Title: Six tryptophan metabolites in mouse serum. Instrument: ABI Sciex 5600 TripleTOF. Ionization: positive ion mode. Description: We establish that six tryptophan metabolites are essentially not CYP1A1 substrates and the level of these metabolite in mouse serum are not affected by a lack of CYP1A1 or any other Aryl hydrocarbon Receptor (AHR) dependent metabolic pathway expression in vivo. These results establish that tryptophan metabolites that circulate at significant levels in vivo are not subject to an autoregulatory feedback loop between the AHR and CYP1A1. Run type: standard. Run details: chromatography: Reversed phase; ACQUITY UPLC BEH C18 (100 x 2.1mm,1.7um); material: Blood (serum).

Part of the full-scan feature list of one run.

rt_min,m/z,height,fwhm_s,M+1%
4.87,193.0829,1.6e2,17,-
4.87,293.1937,1.5e2,12,-
4.87,125.0955,1.3e2,38,-
4.87,505.3319,1.1e2,36,-
4.87,445.2788,1.1e2,31,-
4.87,139.0733,9.7e1,19,-
4.87,214.1121,9.3e1,31,-
4.87,301.0779,8.8e1,21,-
4.87,288.9210,8.6e1,31,-
4.87,111.9676,8.1e1,59,-
4.87,115.9397,5.5e1,40,-
4.87,90.4897,5.4e1,19,-
4.91,313.1625,1.5e2,50,-
4.91,417.2483,1.4e2,14,-
4.91,125.0600,5.8e1,29,-
4.95,130.1583,3.2e2,12,-
4.95,351.2355,1.2e2,14,-
4.95,158.0022,8.0e1,40,-
4.95,410.2816,7.6e1,17,-
4.95,279.8622,5.0e1,26,-
4.95,145.0345,4.1e1,17,-
4.99,275.1620,9.3e1,21,-
4.99,459.2566,8.6e1,19,-
4.99,195.1222,7.5e1,21,-
4.99,345.1878,5.9e1,17,-
4.99,158.1541,5.9e1,24,-
5.03,209.0787,1.7e2,17,-
5.03,341.0937,9.6e1,29,-
5.03,315.1449,9.2e1,29,-
5.03,214.9164,8.7e1,14,-
5.03,226.9522,8.2e1,24,-
5.03,205.0858,7.8e1,38,-
5.03,228.0854,7.1e1,24,-
5.03,139.9864,5.8e1,21,-
5.03,135.9254,4.3e1,26,-
5.03,107.9494,4.1e1,14,-
5.07,327.1775,8.6e1,19,-
5.07,390.2571,5.7e1,19,-
5.07,229.1030,4.6e1,14,-
5.11,150.1272,5.3e1,36,-
5.11,137.0598,3.8e1,19,-
5.15,289.1252,1.1e2,21,-
5.15,295.8521,6.4e1,19,-
5.15,533.3307,6.0e1,17,-
5.19,349.1836,8.8e2,14,-
5.19,287.1482,9.2e1,33,-
5.19,112.0071,6.3e1,24,-
5.19,295.1172,5.3e1,21,-
5.23,371.0975,4.9e2,21,-
5.23,313.1443,2.9e2,17,-
5.23,115.0745,2.2e2,14,-
5.23,261.1281,2.1e2,14,-
5.23,301.1390,2.0e2,14,-
5.23,172.9765,1.9e2,10,-
5.23,223.0641,1.7e2,21,-
5.23,215.0888,1.7e2,19,-
5.23,453.3057,1.6e2,14,-
5.23,67.9986,1.3e2,7,-
5.23,401.2125,1.3e2,31,-
5.23,134.0811,1.1e2,19,-
5.23,223.9892,9.5e1,19,-
5.23,271.1124,9.4e1,17,-
5.23,52.0056,6.0e1,31,-
5.23,76.4862,5.6e1,50,-
5.23,67.8039,5.2e1,21,-
5.23,408.7921,5.1e1,14,-
5.23,392.8145,5.0e1,14,-
5.27,393.2992,3.3e2,12,-
5.27,145.9540,2.2e2,12,-
5.27,247.8952,2.1e2,40,-
5.27,245.0777,1.6e2,21,-
5.27,82.0137,1.4e2,14,-
5.27,303.8843,1.4e2,24,-
5.27,297.0826,1.4e2,17,-
5.27,475.2890,1.2e2,21,-
5.27,209.1144,1.2e2,36,-
5.27,165.0897,1.0e2,19,-
5.27,274.1698,8.8e1,38,-
5.27,259.1205,8.5e1,14,-
5.27,436.3441,8.3e1,26,-
5.27,120.9687,7.3e1,17,-
5.31,209.9353,9.4e1,33,-
5.31,414.2684,7.8e1,74,-
5.31,78.9987,4.8e1,48,-
5.35,225.1092,7.9e1,17,-
5.43,171.0992,1.9e2,21,-
5.43,283.1160,8.0e1,33,-
5.43,109.1005,7.6e1,24,-
5.43,280.8911,7.0e1,21,-
5.47,392.2849,3.6e2,12,-
5.47,185.0393,2.2e2,7,-
5.47,83.9407,2.1e2,10,-
5.47,275.8892,1.9e2,29,-
5.47,195.0998,1.8e2,10,-
5.47,135.9446,1.5e2,10,-
5.47,267.1179,1.3e2,14,-
5.47,425.3130,1.3e2,21,-
5.47,129.0521,1.2e2,21,-
5.47,158.0047,1.1e2,24,-
5.47,283.1752,8.5e1,24,-
5.47,123.0804,6.3e1,19,-
5.47,155.0712,6.3e1,24,-
5.51,82.9966,3.6e2,147,-
5.51,489.3069,2.6e2,19,-
5.51,227.0893,2.0e2,67,-
5.51,432.2683,1.9e2,12,-
5.51,372.1021,1.7e2,26,-
5.51,269.0996,1.6e2,59,-
5.51,337.2213,1.5e2,14,-
5.51,401.2178,1.3e2,14,-
5.51,249.1105,1.2e2,31,-
5.55,393.2116,8.3e2,7,-
5.55,395.2651,1.1e2,48,-
5.55,98.9840,1.0e2,14,-
5.55,123.9642,1.0e2,116,-
5.55,191.9361,9.6e1,36,-
5.55,158.1545,9.1e1,45,-
5.55,285.8810,8.9e1,57,-
5.55,125.9644,8.1e1,67,-
5.55,193.0807,5.7e1,21,-
5.59,329.1949,3.2e2,26,-
5.59,351.2424,2.1e2,24,-
5.59,301.1400,1.6e2,17,-
5.59,467.3223,1.6e2,21,-
5.59,219.8963,1.6e2,33,-
5.59,69.0135,1.3e2,14,-
5.59,373.0994,1.3e2,21,-
5.59,517.3032,1.2e2,19,-
5.59,151.0346,1.2e2,38,-
5.59,99.9777,1.0e2,10,-
5.59,151.1120,9.7e1,19,-
5.59,272.1565,8.4e1,21,-
5.59,184.8869,6.4e1,14,-
5.62,215.1262,7.2e2,21,-
5.62,393.2981,3.5e2,12,-
5.62,293.8546,2.5e2,19,-
5.62,351.2342,2.1e2,36,-
5.62,355.1082,1.9e2,14,-
5.62,294.8633,1.5e2,83,-
5.62,59.0490,1.5e2,24,-
5.62,387.1985,1.4e2,14,-
5.62,525.3632,1.2e2,14,-
5.62,111.9668,1.1e2,31,-
5.62,234.0963,6.0e1,12,-
5.66,126.9641,3.3e2,52,-
5.66,269.1359,1.5e2,21,-
5.66,185.1150,1.3e2,21,-
5.66,69.9930,1.3e2,14,-
5.66,392.2915,1.3e2,14,-
5.66,117.9594,1.1e2,19,-
5.66,185.9234,1.0e2,33,-
5.70,214.1150,6.2e1,21,-
5.74,336.1304,8.4e1,14,-
5.74,139.0750,4.9e1,17,-
5.78,223.0944,1.1e2,38,-
5.78,257.1003,9.8e1,31,-
5.78,134.0803,9.5e1,17,-
5.78,161.0126,8.7e1,14,-
5.78,193.0842,8.5e1,19,-
5.78,191.1046,7.4e1,24,-
5.78,172.9560,6.3e1,17,-
5.82,128.9687,3.8e2,10,-
5.82,138.9732,2.4e2,10,-
5.82,313.9063,2.1e2,26,-
5.82,327.1800,2.1e2,31,-
5.82,124.0865,2.1e2,14,-
5.82,384.2295,2.0e2,21,-
5.82,186.9807,1.8e2,14,-
5.82,296.8606,1.1e2,36,-
5.82,125.0590,9.9e1,24,-
5.82,360.2126,9.6e1,14,-
5.82,547.3502,8.9e1,21,-
5.82,167.1062,8.2e1,19,-
5.82,262.9132,8.2e1,14,-
5.82,183.9625,7.8e1,45,-
5.86,437.2372,8.4e2,10,-
5.86,173.0787,3.5e2,12,-
5.86,447.2890,3.1e2,38,-
5.86,163.0739,2.5e2,12,-
5.86,187.9234,1.7e2,12,-
5.86,251.1260,1.6e2,31,-
5.86,213.0762,1.2e2,10,-
5.86,139.1103,1.1e2,14,-
5.86,276.8936,7.5e1,26,-
5.86,184.8850,7.3e1,38,-
5.90,153.0540,1.4e2,12,-
5.94,155.0022,1.5e2,10,-
5.94,112.0052,7.5e1,33,-
5.98,214.1121,1.0e2,31,-
5.98,285.2793,9.3e1,24,-
5.98,215.0893,7.8e1,14,-
5.98,69.0180,4.7e1,29,-
6.02,258.8858,3.4e2,10,-
6.02,401.2123,3.3e2,12,-
6.02,313.1620,2.8e2,31,-
6.02,392.2862,2.0e2,14,-
6.02,195.0998,1.9e2,24,-
6.02,371.3155,1.7e2,33,-
6.02,239.0885,1.6e2,76,-
6.02,163.0783,1.5e2,17,-
6.02,140.9598,1.4e2,26,-
6.02,445.2475,1.1e2,19,-
6.02,108.9611,1.1e2,95,-
6.02,351.1022,7.1e1,14,-
6.02,355.1080,6.6e1,14,-
6.02,281.1379,6.4e1,21,-
6.02,158.0034,6.4e1,21,-
6.06,313.1432,1.4e2,38,-
6.06,121.0641,3.4e1,19,-
6.10,293.1938,3.3e2,10,-
6.10,55.0078,2.8e2,43,-
6.10,271.1158,2.2e2,33,-
6.10,371.2062,1.9e2,14,-
6.10,207.1003,1.7e2,24,-
6.10,144.9853,1.3e2,26,-
6.10,169.0848,1.2e2,24,-
6.10,153.1264,7.9e1,14,-
6.10,223.1290,6.9e1,14,-
6.14,332.2098,7.9e1,24,-
6.14,414.2701,6.6e1,26,-
6.18,481.2618,9.6e2,10,-
6.18,459.2604,1.5e2,57,-
6.18,483.3545,1.3e2,14,-
6.18,337.2230,1.2e2,19,-
6.18,274.1691,1.1e2,14,-
6.18,205.0850,8.9e1,29,-
6.22,269.1365,2.1e2,17,-
6.22,417.2464,2.0e2,26,-
6.22,429.2492,1.4e2,17,-
6.22,204.0982,1.2e2,17,-
6.22,160.9631,1.1e2,33,-
6.22,219.8987,1.1e2,26,-
6.22,278.8932,1.1e2,19,-
6.22,183.1001,8.8e1,40,-
6.22,396.2626,8.7e1,26,-
6.22,151.1109,8.0e1,33,-
6.22,73.5327,7.5e1,38,-
6.22,115.9390,4.7e1,12,-
6.26,367.2703,3.9e2,10,-
6.26,279.1597,2.8e2,14,-
6.26,255.1202,2.7e2,38,-
6.26,142.9637,2.4e2,26,-
6.26,445.2762,1.9e2,26,-
6.26,148.9314,1.7e2,14,-
6.26,193.0839,1.5e2,24,-
6.26,151.0344,1.4e2,10,-
6.26,69.0123,1.4e2,43,-
6.26,178.1221,1.2e2,12,-
6.26,135.9257,8.9e1,43,-
6.26,139.9877,8.5e1,24,-
6.26,54.4971,8.1e1,29,-
6.26,80.9469,5.9e1,19,-
6.30,387.1995,6.4e1,24,-
6.34,194.1166,2.2e2,19,-
6.34,317.1212,2.2e2,10,-
6.34,256.0796,7.7e1,33,-
6.34,323.1472,6.7e1,17,-
6.38,241.8838,2.4e2,29,-
6.38,272.8768,1.2e2,19,-
6.38,336.1304,1.1e2,29,-
6.38,337.2240,9.8e1,14,-
6.38,348.8869,9.3e1,19,-
6.38,151.0746,4.9e1,14,-
6.38,99.9491,4.4e1,17,-
6.42,392.2891,2.2e2,45,-
6.42,285.2803,1.8e2,12,-
6.42,87.9244,1.7e2,10,-
6.42,213.0708,1.5e2,26,-
6.42,223.9898,1.5e2,19,-
6.42,221.1144,1.4e2,31,-
6.42,69.0095,1.3e2,50,-
6.42,121.9676,1.2e2,29,-
6.42,215.0882,1.2e2,29,-
6.42,191.9379,1.1e2,14,-
6.42,257.0988,1.1e2,38,-
6.46,359.2064,3.6e2,29,-
6.46,329.1593,3.2e2,12,-
6.46,351.2360,2.1e2,29,-
6.46,126.9685,2.1e2,17,-
6.46,445.1143,2.0e2,12,-
6.46,251.1852,1.9e2,17,-
6.46,111.0099,1.6e2,10,-
6.46,120.9672,1.2e2,26,-
6.46,237.8650,1.1e2,40,-
6.46,223.1315,1.1e2,17,-
6.46,315.1429,9.6e1,17,-
6.46,243.8858,9.4e1,19,-
6.46,111.0794,5.7e1,21,-
6.50,160.0756,1.2e3,14,-
6.50,374.2189,7.0e1,21,-
6.50,155.0026,6.2e1,36,-
6.54,247.8924,8.3e1,33,-
6.57,257.2482,1.7e2,74,-
6.57,303.8832,1.1e2,26,-
6.57,134.0799,1.0e2,21,-
6.57,311.1461,9.7e1,26,-
6.57,172.9560,9.6e1,17,-
6.57,129.0532,8.6e1,24,-
6.57,95.9524,3.6e1,24,-
6.61,309.2278,3.4e2,21,-
6.61,83.9405,2.0e2,12,-
6.61,139.1126,1.6e2,12,-
6.61,69.0451,8.9e1,24,-
6.61,109.1002,8.8e1,24,-
6.61,139.9867,8.5e1,38,-
6.61,410.2801,8.5e1,29,-
6.61,67.5222,8.5e1,33,-
6.61,169.1220,4.7e1,17,-
6.69,239.0889,5.8e2,12,-
6.69,182.1903,3.0e2,10,-
6.69,517.2948,8.2e1,21,-
6.69,371.3170,6.6e1,19,-
6.73,547.3400,1.8e2,14,-
6.73,341.0953,1.1e2,21,-
6.73,303.1392,9.6e1,24,-
6.77,313.9031,1.0e2,19,-
6.77,429.2436,9.7e1,31,-
6.81,185.0788,2.9e2,10,-
6.81,249.1849,1.7e2,95,-
6.81,230.8922,1.4e2,33,-
6.81,225.9118,1.4e2,31,-
6.81,161.0145,1.2e2,14,-
6.81,289.1221,1.2e2,17,-
6.81,384.2288,1.2e2,12,-
6.81,125.9631,1.1e2,45,-
6.81,178.9899,7.0e1,17,-
6.81,80.9468,4.0e1,24,-
6.85,91.0539,1.2e2,21,-
6.89,329.1936,5.1e2,14,-
6.89,126.9638,3.7e2,19,-
6.89,150.1271,2.1e2,14,-
6.89,187.9244,1.8e2,21,-
6.89,123.9656,1.4e2,24,-
6.89,511.3514,1.2e2,17,-
6.89,98.9842,9.5e1,33,-
6.89,151.0352,8.2e1,38,-
6.93,275.1621,2.0e2,24,-
6.93,181.0838,1.3e2,21,-
6.93,332.2125,1.1e2,33,-
6.93,136.1118,1.1e2,12,-
6.93,197.1155,1.0e2,36,-
6.93,139.0756,5.8e1,24,-
6.93,54.4968,5.7e1,71,-
6.97,53.8440,2.0e2,36,-
6.97,223.1318,1.9e2,14,-
6.97,341.0984,1.6e2,17,-
6.97,256.0765,1.3e2,26,-
6.97,390.2557,1.2e2,36,-
6.97,183.1001,1.0e2,24,-
6.97,165.0888,1.0e2,33,-
6.97,67.5223,6.6e1,24,-
6.97,116.9713,4.9e1,24,-
7.01,241.1046,5.2e2,24,-
7.01,303.8808,3.2e2,24,-
7.01,437.2380,3.1e2,14,-
7.01,425.3138,2.5e2,10,-
7.01,357.1871,2.2e2,17,-
7.01,156.0415,1.8e2,24,-
7.01,384.3101,1.7e2,14,-
7.01,414.2694,1.5e2,29,-
7.01,161.0951,1.4e2,21,-
7.01,243.8854,1.3e2,19,-
7.01,167.9175,1.2e2,38,-
7.01,135.9256,1.1e2,29,-
7.01,288.9195,1.1e2,14,-
7.01,193.1214,9.5e1,24,-
7.01,272.1537,8.6e1,33,-
7.01,219.8967,8.5e1,14,-
7.01,103.9579,4.9e1,17,-
7.01,52.0050,4.5e1,26,-
7.05,167.1044,5.7e2,10,-
7.05,186.9804,5.7e1,21,-
7.13,293.1967,1.5e2,81,-
7.13,207.0993,1.4e2,14,-
7.13,372.1025,1.3e2,67,-
7.13,330.1971,6.8e1,38,-
7.13,237.1455,5.5e1,33,-
7.17,311.1469,1.8e2,14,-
7.17,303.1128,1.4e2,26,-
7.17,294.8638,1.4e2,12,-
7.17,251.1258,1.2e2,48,-
7.17,279.1183,1.0e2,38,-
7.17,123.0798,9.8e1,33,-
7.17,155.0689,8.0e1,50,-
7.17,160.9640,7.3e1,19,-
7.17,101.9624,5.5e1,31,-
7.17,169.1213,3.9e1,26,-
7.21,273.1671,7.8e2,36,23
7.21,171.9928,3.0e2,12,-
7.21,251.1852,2.5e2,21,-
7.21,309.2226,2.1e2,14,-
7.21,299.1134,2.0e2,19,-
7.21,102.0911,1.8e2,14,-
7.21,221.1178,1.7e2,10,-
7.21,336.1327,1.5e2,19,-
7.21,184.8851,1.4e2,12,-
7.21,138.9760,1.2e2,38,-
7.21,221.1520,1.2e2,17,-
7.21,141.0910,9.8e1,59,-
7.21,178.1228,8.3e1,24,-
